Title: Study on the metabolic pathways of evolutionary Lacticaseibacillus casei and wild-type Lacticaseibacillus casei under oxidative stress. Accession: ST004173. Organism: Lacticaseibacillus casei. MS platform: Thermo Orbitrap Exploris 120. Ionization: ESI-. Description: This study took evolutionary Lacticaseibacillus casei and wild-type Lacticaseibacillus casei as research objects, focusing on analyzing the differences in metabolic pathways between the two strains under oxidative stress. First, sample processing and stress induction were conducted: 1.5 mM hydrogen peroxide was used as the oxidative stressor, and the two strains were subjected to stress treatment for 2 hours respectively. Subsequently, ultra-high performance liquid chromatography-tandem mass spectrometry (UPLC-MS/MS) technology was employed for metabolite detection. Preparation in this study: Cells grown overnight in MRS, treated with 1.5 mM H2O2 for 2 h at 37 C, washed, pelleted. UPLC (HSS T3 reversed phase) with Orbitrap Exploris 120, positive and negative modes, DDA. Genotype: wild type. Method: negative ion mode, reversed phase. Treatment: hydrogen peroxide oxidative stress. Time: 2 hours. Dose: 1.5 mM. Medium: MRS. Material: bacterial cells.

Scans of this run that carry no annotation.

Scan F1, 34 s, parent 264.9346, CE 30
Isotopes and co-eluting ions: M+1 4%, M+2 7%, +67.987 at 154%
112.986 999
184.109 35

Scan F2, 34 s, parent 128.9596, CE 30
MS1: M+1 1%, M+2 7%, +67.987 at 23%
44.998 999

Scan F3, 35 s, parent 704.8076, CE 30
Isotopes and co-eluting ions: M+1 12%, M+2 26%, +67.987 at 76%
112.986 999
180.973 334
213.086 41
248.961 442
316.948 46

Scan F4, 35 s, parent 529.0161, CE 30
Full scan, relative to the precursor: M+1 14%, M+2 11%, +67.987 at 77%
112.986 999
173.105 289
180.973 77
241.092 285
276.908 37

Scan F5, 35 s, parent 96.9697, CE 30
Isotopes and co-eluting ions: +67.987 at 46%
78.959 887
96.970 999

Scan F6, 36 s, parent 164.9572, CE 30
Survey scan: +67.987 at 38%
78.959 85
96.970 999

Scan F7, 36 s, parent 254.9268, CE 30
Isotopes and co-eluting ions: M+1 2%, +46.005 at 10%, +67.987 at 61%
78.959 266
112.986 78
186.939 999

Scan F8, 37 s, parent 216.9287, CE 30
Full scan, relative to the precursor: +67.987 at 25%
78.959 238
96.970 999
198.918 90

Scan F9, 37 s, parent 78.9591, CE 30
78.959 999

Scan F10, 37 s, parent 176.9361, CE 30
78.959 999
158.926 344
176.936 404

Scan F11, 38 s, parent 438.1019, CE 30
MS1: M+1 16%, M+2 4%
78.959 70
96.970 999

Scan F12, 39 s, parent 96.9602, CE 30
78.959 999
96.960 179

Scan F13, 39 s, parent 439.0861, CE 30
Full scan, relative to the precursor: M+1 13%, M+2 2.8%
78.959 76
96.970 999

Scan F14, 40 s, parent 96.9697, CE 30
78.959 850
96.970 999

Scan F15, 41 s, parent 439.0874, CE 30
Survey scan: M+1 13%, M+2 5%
78.959 64
96.960 257
96.970 999

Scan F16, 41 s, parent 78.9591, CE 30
78.919 5
78.959 999

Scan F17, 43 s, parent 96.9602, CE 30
78.959 373
96.960 999

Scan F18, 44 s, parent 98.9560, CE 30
55.019 17
71.014 24
78.959 16
80.963 36
98.956 999

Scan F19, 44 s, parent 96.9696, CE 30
78.959 870
96.969 999

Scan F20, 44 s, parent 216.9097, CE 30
78.959 42
96.960 999
96.969 164

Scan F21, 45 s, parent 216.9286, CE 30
78.959 31
96.960 999

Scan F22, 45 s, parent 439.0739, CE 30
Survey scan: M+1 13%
78.959 38
96.960 999
96.970 560

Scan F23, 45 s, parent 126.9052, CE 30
41.998 12
55.019 5
83.014 5
83.050 6
126.905 999

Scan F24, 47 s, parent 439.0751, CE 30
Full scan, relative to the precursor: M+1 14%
78.959 21
96.960 999
96.970 298
151.887 23
209.929 21
251.903 25

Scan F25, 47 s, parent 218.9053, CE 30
96.960 977
98.956 999
98.964 181
218.905 49

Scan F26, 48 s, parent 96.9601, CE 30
78.959 89
96.960 999

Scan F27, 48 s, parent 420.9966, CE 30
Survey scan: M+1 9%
78.959 82
96.960 999
111.009 52
191.020 83
211.001 51
323.029 354

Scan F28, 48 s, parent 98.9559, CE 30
55.019 6
71.014 6
80.963 13
98.956 999

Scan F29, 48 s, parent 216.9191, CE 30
96.960 999

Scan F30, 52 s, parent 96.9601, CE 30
78.959 130
96.960 999

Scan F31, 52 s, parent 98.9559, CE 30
55.019 15
71.014 16
78.959 7
80.963 18
98.956 999

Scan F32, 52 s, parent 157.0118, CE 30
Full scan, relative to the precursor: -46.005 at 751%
89.024 999
96.960 32

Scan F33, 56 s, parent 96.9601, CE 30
78.959 153
96.960 999

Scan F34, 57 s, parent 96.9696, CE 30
78.959 914
96.969 999

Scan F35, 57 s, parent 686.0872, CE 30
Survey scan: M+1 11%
78.959 148
96.969 20
111.020 30
211.001 999
323.029 360
362.051 391
523.181 22

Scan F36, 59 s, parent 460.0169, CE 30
78.959 174
96.960 999
128.036 36
211.001 341
226.953 20
362.050 499
362.109 20

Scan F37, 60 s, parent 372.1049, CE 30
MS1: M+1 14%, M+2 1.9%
128.035 999

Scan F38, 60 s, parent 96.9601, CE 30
78.959 173
96.960 999

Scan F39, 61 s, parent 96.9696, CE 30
78.959 937
96.969 999

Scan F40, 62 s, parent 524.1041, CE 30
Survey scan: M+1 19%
96.960 67
128.035 35
133.016 22
145.098 32
150.042 999
170.057 31
211.001 66
241.095 28
242.152 168
299.174 42
344.040 229
370.208 100
450.200 75

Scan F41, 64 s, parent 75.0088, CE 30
47.014 6
72.993 18
75.009 999

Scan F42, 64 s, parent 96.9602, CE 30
78.959 251
96.960 999

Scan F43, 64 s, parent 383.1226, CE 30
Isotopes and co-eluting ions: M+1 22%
180.067 999
202.049 337
383.122 75

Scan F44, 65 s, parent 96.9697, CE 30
78.959 884
96.969 999

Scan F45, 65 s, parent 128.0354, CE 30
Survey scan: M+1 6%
85.030 40
128.035 999

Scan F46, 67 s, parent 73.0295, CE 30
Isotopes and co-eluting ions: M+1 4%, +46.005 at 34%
44.998 11
73.029 999

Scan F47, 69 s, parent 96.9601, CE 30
78.959 182
96.960 999

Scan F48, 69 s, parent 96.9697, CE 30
78.959 859
96.969 999

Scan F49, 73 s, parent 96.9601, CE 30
78.959 254
96.960 999

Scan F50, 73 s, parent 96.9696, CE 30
78.959 817
96.969 999

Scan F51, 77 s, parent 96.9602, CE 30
78.959 245
96.960 999

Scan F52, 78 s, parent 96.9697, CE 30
78.959 862
96.969 999

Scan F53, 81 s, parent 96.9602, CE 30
78.959 231
96.960 999

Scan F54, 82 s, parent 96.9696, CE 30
78.959 855
96.969 999

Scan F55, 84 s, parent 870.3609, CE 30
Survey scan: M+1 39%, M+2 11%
469.203 107
499.219 23
526.228 73
538.224 28
556.234 24
595.249 59
613.265 37
637.257 43
652.273 44
654.283 42
664.266 28
709.293 28
765.317 53
778.330 21
822.339 265
835.343 23
840.146 25
840.350 999
841.351 81
852.357 164
853.343 24
870.361 754

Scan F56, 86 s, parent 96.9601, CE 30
78.959 237
96.960 999

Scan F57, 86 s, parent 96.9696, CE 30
78.959 877
96.969 999

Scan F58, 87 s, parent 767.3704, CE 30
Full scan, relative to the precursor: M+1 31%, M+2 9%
242.151 197
338.150 36
345.155 90
389.139 21
406.174 41
432.145 29
467.184 22
467.263 237
524.284 53
529.201 21
595.319 187
675.311 999
676.309 71
749.359 496
750.357 61
767.377 262

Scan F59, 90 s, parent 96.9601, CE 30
78.959 235
96.960 999

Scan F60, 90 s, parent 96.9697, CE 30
78.959 896
96.969 999

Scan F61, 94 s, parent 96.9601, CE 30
78.959 246
96.960 999

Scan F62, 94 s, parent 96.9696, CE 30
78.959 891
96.969 999

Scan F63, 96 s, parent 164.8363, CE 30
42.003 13
44.998 14
75.009 40
96.961 22
96.969 25
121.030 19
147.045 80
164.836 999
